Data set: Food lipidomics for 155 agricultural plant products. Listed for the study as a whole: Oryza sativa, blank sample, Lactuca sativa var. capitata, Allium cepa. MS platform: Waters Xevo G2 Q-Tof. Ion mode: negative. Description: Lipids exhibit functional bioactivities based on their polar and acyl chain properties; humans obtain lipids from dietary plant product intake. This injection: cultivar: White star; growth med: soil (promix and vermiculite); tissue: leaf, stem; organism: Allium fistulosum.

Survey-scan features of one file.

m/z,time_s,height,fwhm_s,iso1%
145.9313,25,2.9e2,3,-
272.9793,25,2.8e2,2,-
180.8976,25,8.0e2,2,-
364.9768,25,2.3e2,3,-
318.9990,25,6.2e2,2,-
218.9512,25,2.4e2,3,-
299.0001,26,5.1e2,2,-
132.8702,26,4.6e2,4,-
341.0505,26,2.9e2,4,-
170.8702,26,2.5e2,2,-
316.9995,26,6.8e2,3,-
109.0411,26,5.8e2,2,-
256.9593,26,4.9e2,2,-
162.9851,26,3.7e2,3,-
318.9956,26,5.0e2,2,-
180.9258,27,5.1e2,2,-
106.0412,27,2.4e2,1,-
360.9781,27,5.8e2,3,-
162.8407,27,5.7e2,4,-
252.9932,27,5.6e2,2,-
245.0128,27,3.4e2,2,-
160.8411,27,4.6e2,2,-
263.8889,28,1.9e2,2,-
153.0190,28,1.9e2,2,-
210.9508,28,7.2e2,1,-
195.8133,29,3.3e2,3,-
127.0247,29,5.3e2,4,-
123.0554,29,2.5e2,2,-
132.8683,29,5.0e2,2,-
137.0104,29,4.2e2,2,-
322.7155,29,4.1e2,1,-
299.0002,30,2.9e2,2,-
320.7201,30,2.4e2,2,-
125.8730,30,3.5e2,3,-
332.9890,30,2.3e2,3,-
360.9781,31,6.2e2,2,-
303.9466,31,3.6e2,1,-
239.0671,31,3.1e2,3,-
158.9781,31,2.3e2,2,-
322.7100,31,2.1e2,2,-
197.8074,31,5.5e2,7,-
194.9149,31,3.4e2,2,-
430.1001,31,2.6e2,2,-
261.8949,32,6.7e2,2,-
360.9843,32,5.5e2,3,-
160.8420,32,3.3e2,3,-
142.8836,32,3.9e2,2,-
341.0450,33,3.9e2,2,-
109.0406,33,5.0e2,3,-
187.8636,33,2.3e2,2,-
303.9468,34,4.6e2,2,-
221.8436,34,7.7e2,2,-
178.9733,34,2.1e2,2,-
276.7411,35,2.0e2,2,-
239.0644,35,2.3e2,2,-
332.9765,35,2.3e2,4,-
226.9945,35,2.2e2,2,-
160.8434,35,3.8e2,2,-
100.9330,36,6.2e2,1,-
320.7183,36,3.2e2,10,-
182.8392,36,2.0e2,3,-
178.9818,36,4.8e2,3,-
210.9506,36,6.8e2,7,-
322.7159,36,3.8e2,3,-
206.9737,36,3.4e2,6,-
261.8986,36,2.3e2,2,-
199.8077,37,2.3e2,4,-
303.9408,37,4.0e2,4,-
195.8116,37,5.4e2,2,-
815.4077,37,4.5e2,2,-
187.8572,38,2.5e2,2,-
160.8451,38,3.1e2,3,-
144.9244,39,2.1e2,1,-
256.9555,39,2.1e2,4,-
144.8826,39,3.4e2,1,-
137.0071,39,1.9e2,2,-
305.9327,40,2.6e2,1,-
109.0412,40,5.1e2,6,-
178.9779,40,2.8e2,3,-
142.8804,41,3.7e2,2,-
206.9743,41,2.6e2,2,-
295.0497,41,2.3e2,3,-
197.8072,41,5.0e2,4,-
341.0489,41,2.7e2,2,-
125.8730,41,3.0e2,7,-
160.8433,42,3.2e2,1,-
816.4090,42,2.0e2,3,-
303.9439,42,2.7e2,4,-
236.1093,42,2.2e2,2,-
324.7149,42,3.2e2,2,-
295.0397,42,1.9e2,2,-
158.9770,43,2.8e2,4,-
178.9783,43,4.3e2,2,-
263.8878,43,2.6e2,3,-
293.1765,43,7.5e2,3,-
253.0016,43,2.7e2,2,-
798.4027,43,8.1e2,6,-
256.9576,44,3.5e2,1,-
160.8399,44,1.9e2,2,-
255.8245,44,5.2e2,6,-
